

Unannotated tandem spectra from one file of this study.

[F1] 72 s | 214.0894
160.022 (44), 142.996 (100), 142.003 (4), 111.992 (3), 105.045 (19), 96.042 (4), 95.049 (32), 88.108 (4), 77.039 (5), 66.927 (4), 57.070 (13), 53.039 (16)

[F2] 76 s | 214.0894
142.996 (100), 105.045 (55), 95.049 (66), 77.039 (10), 57.070 (11), 53.039 (48)

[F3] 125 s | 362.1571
214.084 (10), 192.102 (4), 171.063 (4), 109.026 (11), 106.065 (100)

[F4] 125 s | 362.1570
106.065 (100)

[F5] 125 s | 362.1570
362.160 (2), 214.084 (91), 192.102 (27), 171.063 (19), 128.047 (7), 109.026 (41), 106.065 (100)

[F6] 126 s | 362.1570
362.157 (3), 214.084 (98), 192.102 (27), 171.063 (21), 128.047 (7), 109.026 (45), 106.065 (100)

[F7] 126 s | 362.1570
214.084 (11), 192.102 (3), 171.062 (4), 109.026 (13), 106.065 (100)

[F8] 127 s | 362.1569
106.065 (100), 69.034 (2)

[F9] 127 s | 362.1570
362.157 (3), 214.084 (98), 192.102 (26), 171.063 (18), 128.047 (7), 109.026 (43), 106.065 (100)

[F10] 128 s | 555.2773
555.273 (100), 305.370 (5), 258.803 (5), 220.049 (10), 214.946 (6), 74.044 (5)

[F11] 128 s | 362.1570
214.084 (10), 192.102 (3), 171.063 (4), 109.026 (11), 106.065 (100)

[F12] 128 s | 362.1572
106.065 (100)

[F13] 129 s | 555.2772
555.276 (100), 342.405 (46), 334.123 (49), 220.057 (71)

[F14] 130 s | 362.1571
106.065 (100)

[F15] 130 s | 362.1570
214.108 (3), 214.084 (97), 192.102 (25), 171.062 (16), 128.047 (9), 109.026 (44), 106.065 (100)

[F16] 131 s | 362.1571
220.046 (3), 214.083 (10), 128.047 (2), 109.026 (10), 106.065 (100)

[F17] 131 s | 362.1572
106.065 (100)

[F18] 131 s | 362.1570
362.156 (3), 214.084 (94), 192.102 (24), 171.062 (20), 156.983 (2), 140.949 (2), 128.047 (2), 109.026 (44), 106.065 (100), 104.071 (2)

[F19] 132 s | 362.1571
289.986 (4), 220.053 (4), 214.083 (13), 109.026 (13), 106.065 (100)

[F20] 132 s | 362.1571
220.043 (5), 191.795 (3), 106.065 (100), 62.994 (3)

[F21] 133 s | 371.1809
359.953 (4), 216.431 (7), 216.410 (6), 206.080 (32), 182.293 (3), 139.689 (3), 106.065 (100), 76.534 (2)

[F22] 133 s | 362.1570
220.051 (7), 214.084 (97), 192.101 (23), 171.063 (11), 128.048 (6), 109.026 (57), 106.065 (100), 61.990 (4)

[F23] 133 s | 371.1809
233.835 (3), 220.053 (4), 206.080 (3), 106.065 (100), 101.023 (4)

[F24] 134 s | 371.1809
232.834 (4), 206.082 (46), 192.102 (5), 181.121 (5), 170.933 (4), 106.065 (100), 65.993 (4)

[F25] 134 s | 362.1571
273.739 (5), 106.065 (100)

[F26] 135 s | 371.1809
235.046 (7), 206.082 (40), 167.107 (7), 106.065 (100), 68.053 (6)

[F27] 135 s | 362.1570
340.659 (6), 220.044 (9), 214.082 (8), 149.913 (4), 106.065 (100), 81.948 (4), 52.927 (5)

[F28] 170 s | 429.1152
429.114 (2), 263.906 (2), 215.751 (9), 185.042 (23), 129.031 (25), 107.049 (100)

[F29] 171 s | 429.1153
388.425 (2), 307.347 (3), 220.046 (2), 107.049 (100)

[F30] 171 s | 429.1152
220.052 (2), 185.042 (3), 148.961 (2), 129.031 (3), 107.049 (100), 87.871 (2)

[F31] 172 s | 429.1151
220.045 (7), 200.805 (4), 118.031 (4), 107.049 (100), 74.916 (4)

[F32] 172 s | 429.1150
304.245 (5), 264.908 (4), 185.043 (6), 129.031 (21), 128.996 (5), 107.049 (100), 104.897 (4), 66.005 (4)

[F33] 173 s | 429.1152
220.053 (4), 220.032 (5), 107.049 (100), 86.007 (4), 60.005 (4)

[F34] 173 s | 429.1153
266.896 (7), 215.760 (42), 191.171 (7), 185.040 (9), 129.031 (26), 107.049 (100), 97.932 (6)

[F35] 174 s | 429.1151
386.037 (6), 354.850 (6), 292.911 (6), 220.049 (9), 107.049 (100)

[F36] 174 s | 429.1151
421.168 (6), 392.985 (6), 220.045 (7), 218.048 (6), 107.049 (100), 100.124 (6), 66.017 (7), 59.084 (6)

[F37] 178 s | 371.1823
239.861 (93), 220.032 (100), 210.046 (84)

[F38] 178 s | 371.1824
371.182 (100), 353.172 (4), 304.247 (3), 221.041 (4)

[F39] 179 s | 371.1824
371.183 (100), 304.258 (6), 96.945 (4), 60.987 (4)

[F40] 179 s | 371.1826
371.183 (100), 366.787 (55), 270.242 (46), 220.043 (52), 107.889 (48)

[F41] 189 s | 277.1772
275.020 (88), 220.036 (100), 82.085 (56), 57.999 (61)

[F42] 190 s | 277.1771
277.177 (100), 217.635 (6), 217.613 (5), 153.638 (3)

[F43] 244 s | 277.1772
277.177 (100), 217.616 (7), 212.386 (4), 211.779 (3), 182.064 (4), 81.304 (3), 78.215 (3), 68.266 (3), 60.225 (3), 59.874 (3), 53.642 (3), 51.259 (3)

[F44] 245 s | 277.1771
269.068 (58), 220.035 (100), 53.590 (51)

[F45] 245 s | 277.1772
277.177 (100), 173.179 (3), 53.926 (3), 51.017 (3)

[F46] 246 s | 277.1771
277.177 (100), 217.623 (13), 160.455 (4), 158.263 (4), 135.250 (5), 125.597 (4), 111.107 (4), 100.160 (4), 93.116 (4), 92.191 (4), 70.484 (4), 59.332 (4), 54.410 (4)

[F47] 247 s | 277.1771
277.178 (94), 220.029 (100), 193.189 (59), 160.976 (46), 77.972 (44), 72.900 (51), 54.084 (52)

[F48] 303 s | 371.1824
371.183 (100), 269.965 (12), 259.133 (14), 108.135 (12)

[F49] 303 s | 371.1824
269.761 (60), 220.031 (100), 209.090 (65), 182.796 (60), 96.861 (62), 76.947 (66), 51.979 (53)

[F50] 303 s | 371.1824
344.765 (62), 220.034 (100), 59.910 (51), 55.907 (60)

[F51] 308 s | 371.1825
371.183 (100), 353.171 (3), 259.130 (3), 215.162 (2), 206.840 (3), 206.819 (2)

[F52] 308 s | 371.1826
371.182 (100), 220.043 (35), 200.927 (26), 151.193 (28)

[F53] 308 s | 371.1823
251.753 (67), 220.033 (100), 104.914 (57), 98.941 (57), 70.940 (71)

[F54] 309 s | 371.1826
371.182 (100), 353.171 (3), 335.879 (1), 286.271 (2), 259.131 (2), 213.910 (2), 83.922 (2)

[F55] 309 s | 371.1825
371.182 (100), 335.943 (60), 161.124 (71), 123.942 (54), 93.131 (44)

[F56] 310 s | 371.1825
274.022 (91), 212.250 (100), 136.888 (97), 97.974 (96)

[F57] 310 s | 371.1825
371.182 (100), 304.264 (4), 259.132 (3), 230.240 (2), 164.997 (2), 144.971 (2)

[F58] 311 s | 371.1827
286.575 (91), 276.541 (96), 228.302 (93), 95.391 (92), 93.646 (84), 85.793 (100), 68.221 (85)

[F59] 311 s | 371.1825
371.182 (100), 149.863 (7), 71.020 (5), 61.908 (5)

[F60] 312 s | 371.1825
364.780 (64), 363.297 (77), 284.024 (81), 227.863 (99), 220.031 (100), 100.992 (73)
